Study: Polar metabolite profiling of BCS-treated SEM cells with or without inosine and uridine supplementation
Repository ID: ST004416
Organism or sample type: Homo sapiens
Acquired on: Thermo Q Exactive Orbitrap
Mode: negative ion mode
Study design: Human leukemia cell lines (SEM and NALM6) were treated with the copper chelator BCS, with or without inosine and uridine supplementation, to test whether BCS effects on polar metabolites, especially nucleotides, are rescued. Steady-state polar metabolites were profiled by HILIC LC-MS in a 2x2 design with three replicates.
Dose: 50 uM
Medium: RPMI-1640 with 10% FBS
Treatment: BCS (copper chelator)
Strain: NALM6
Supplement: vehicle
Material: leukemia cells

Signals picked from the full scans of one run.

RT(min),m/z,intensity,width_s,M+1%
11.27,304.982,9.0e5,19,-
11.27,513.090,4.9e5,24,-
11.27,495.079,1.8e5,32,-
11.27,509.059,1.8e5,15,-
11.27,270.992,1.2e5,31,-
11.27,145.052,9.1e4,11,-
11.27,528.992,8.8e4,6,-
11.29,293.051,7.7e5,24,12
11.29,112.989,5.3e5,19,-
11.29,392.036,5.3e5,32,-
11.29,673.158,4.6e5,19,29
11.29,194.928,4.5e5,13,-
11.29,138.972,3.2e5,15,-
11.29,216.910,2.7e5,13,-
11.29,231.015,2.3e5,24,-
11.29,390.982,1.9e5,38,-
11.29,235.010,1.8e5,18,-
11.29,288.987,1.6e5,32,-
11.29,302.966,1.6e5,15,-
11.29,157.015,1.5e5,7,-
11.29,137.037,1.4e5,16,-
11.29,512.094,1.3e5,19,-
11.29,336.074,1.1e5,17,-
11.29,320.062,1.0e5,20,-
11.29,174.938,1.0e5,14,-
11.29,187.009,8.1e4,20,-
11.29,328.980,8.0e4,13,-
11.29,465.069,7.9e4,32,-
11.29,405.012,7.8e4,9,-
11.29,441.033,7.4e4,14,-
11.29,393.067,6.7e4,18,-
11.29,510.078,6.5e4,12,-
11.29,549.054,6.3e4,22,-
11.29,338.005,6.1e4,25,-
11.29,340.204,5.5e4,6,-
11.31,217.036,7.3e5,17,11
11.31,272.041,6.9e5,15,10
11.31,492.932,4.9e5,32,20
11.31,391.020,1.9e5,12,-
11.31,98.956,1.5e5,35,-
11.31,380.064,1.4e5,21,-
11.31,130.016,9.1e4,12,-
11.31,178.016,7.4e4,31,-
11.31,87.020,7.0e4,44,-
11.31,557.081,6.1e4,6,-
11.31,314.006,5.6e4,7,-
11.33,408.031,3.5e5,25,-
11.33,439.018,1.4e5,41,-
11.33,305.985,9.6e4,12,-
11.33,438.033,6.7e4,7,-
11.33,529.956,6.4e4,26,-
11.33,322.078,6.1e4,17,-
11.35,351.038,5.0e5,15,10
11.35,175.019,1.2e5,20,-
11.35,193.009,1.1e5,66,-
11.35,118.006,5.9e4,24,-
11.35,602.987,5.2e4,8,-
11.37,142.016,4.7e5,20,-
11.37,449.074,1.4e5,25,-
11.37,514.094,1.1e5,26,-
11.37,181.026,1.1e5,45,-
11.37,394.938,7.1e4,9,-
11.39,365.036,1.4e6,18,18
11.39,390.036,1.1e6,32,-
11.39,186.005,1.0e6,19,-
11.39,294.993,4.4e5,21,-
11.39,375.038,3.2e5,20,-
11.39,362.084,1.2e5,14,-
11.39,294.179,8.4e4,13,-
11.39,388.033,6.1e4,19,-
11.39,140.000,5.6e4,13,-
11.39,388.935,5.4e4,6,-
11.39,533.059,5.3e4,14,-
11.41,260.992,1.2e5,13,-
11.41,374.041,8.3e4,18,-
11.41,479.068,5.6e4,14,-
11.41,625.109,5.1e4,9,-
11.42,124.018,1.1e6,17,7
11.42,87.009,8.9e5,21,-
11.42,372.971,2.3e5,13,-
11.42,416.028,8.5e4,12,-
11.42,423.058,8.2e4,34,-
11.42,379.007,7.4e4,34,-
11.42,929.303,7.2e4,15,-
11.42,94.993,6.5e4,15,-
11.42,126.988,6.0e4,11,-
11.42,171.031,6.0e4,19,-
11.42,319.989,5.5e4,12,-
11.44,123.010,5.7e5,22,-
11.44,244.046,2.8e5,14,-
11.44,305.063,1.7e5,14,-
11.44,211.002,1.6e5,17,-
11.44,393.037,1.5e5,21,-
11.44,364.029,8.1e4,11,-
11.44,157.088,7.8e4,18,-
11.44,287.041,7.5e4,15,-
11.44,237.026,7.1e4,8,-
11.44,92.027,5.9e4,12,-
11.44,125.037,4.7e4,7,-
11.46,216.015,1.7e6,20,16
11.46,442.017,8.1e5,20,12
11.46,212.990,3.3e5,17,-
11.46,293.997,1.7e5,17,-
11.46,272.992,1.2e5,35,-
11.46,433.062,1.1e5,41,-
11.46,144.982,8.6e4,8,-
11.46,565.050,8.0e4,14,-
11.46,85.004,5.7e4,31,-
11.46,365.073,5.6e4,17,-
11.48,290.968,1.1e6,14,7
11.48,333.046,1.1e6,31,-
11.48,125.026,5.4e5,22,-
11.48,463.003,4.2e5,21,-
11.48,472.977,1.3e5,15,-
11.48,331.031,1.2e5,29,-
11.48,261.025,9.5e4,20,-
11.48,432.022,7.8e4,12,-
11.48,191.092,7.2e4,11,-
11.48,363.068,6.5e4,9,-
11.48,215.020,5.8e4,19,-
11.48,334.998,5.7e4,7,-
11.50,482.961,7.1e5,17,11
11.50,155.019,3.5e5,25,-
11.50,251.962,1.9e5,26,-
11.50,233.031,1.7e5,21,-
11.50,351.057,1.4e5,19,-
11.50,216.020,8.0e4,42,-
11.50,402.995,7.6e4,15,-
11.50,216.982,7.1e4,17,-
11.50,189.041,6.4e4,7,-
11.50,237.125,5.7e4,18,-
11.52,360.971,4.3e5,20,-
11.52,678.988,1.5e5,12,-
11.52,700.970,1.3e5,11,-
11.52,347.043,9.3e4,40,-
11.52,163.075,9.3e4,81,-
11.52,82.961,7.3e4,15,-
11.52,171.001,6.7e4,34,-
11.52,241.012,6.4e4,11,-
11.54,99.009,8.4e5,7,-
11.54,168.992,6.1e5,17,-
11.54,504.930,3.3e5,17,25
11.54,436.956,2.1e5,19,-
11.54,229.959,7.1e4,21,-
11.54,201.982,6.7e4,18,-
11.56,310.988,1.9e5,19,-
11.56,277.020,1.0e5,42,-
11.56,323.062,7.8e4,12,-
11.56,461.074,7.7e4,18,-
11.56,388.966,7.4e4,17,-
11.56,143.036,6.3e4,19,-
11.56,494.946,6.1e4,6,-
11.56,193.036,5.7e4,14,-
11.58,112.990,5.0e5,171,-
11.58,78.959,2.6e5,25,-
11.58,505.064,1.9e5,28,-
11.58,175.033,1.1e5,11,-
11.58,146.019,7.7e4,21,-
11.58,585.076,5.5e4,12,-
11.60,259.022,3.2e5,17,-
11.60,537.054,2.0e5,22,-
11.60,458.937,1.9e5,24,-
11.60,567.066,9.1e4,33,-
11.60,395.083,7.5e4,17,-
11.60,171.989,7.1e4,25,-
11.60,481.064,5.6e4,9,-
11.62,604.070,7.5e5,14,20
11.62,277.056,4.2e5,17,18
11.62,453.088,3.9e5,54,-
11.62,321.046,3.3e5,21,-
11.62,301.531,1.4e5,13,-
11.62,378.049,1.3e5,18,-
11.62,291.053,1.2e5,24,-
11.62,321.001,1.0e5,31,-
11.62,422.997,9.3e4,44,-
11.62,205.036,9.0e4,14,-
11.62,288.975,6.9e4,12,-
11.62,143.073,6.6e4,13,-
11.64,124.000,1.3e6,25,-
11.64,201.041,4.5e5,18,-
11.64,319.048,2.5e5,25,-
11.64,362.052,9.4e4,27,-
11.64,431.014,7.9e4,12,-
11.64,212.975,7.7e4,25,-
11.64,140.000,5.7e4,11,-
11.66,307.031,1.7e5,20,-
11.66,189.005,9.9e4,19,-
11.66,405.067,6.4e4,9,-
11.68,151.995,3.1e5,11,-
11.68,174.938,1.0e5,14,-
11.68,294.179,7.6e4,13,-
11.68,92.027,6.8e4,11,-
11.68,145.052,6.2e4,18,-
11.70,337.058,2.9e5,18,-
11.70,261.006,1.2e5,8,-
11.70,384.056,1.2e5,11,-
11.70,318.047,1.1e5,9,-
11.70,456.993,1.0e5,15,-
11.70,181.015,9.3e4,12,-
11.70,367.068,8.2e4,15,-
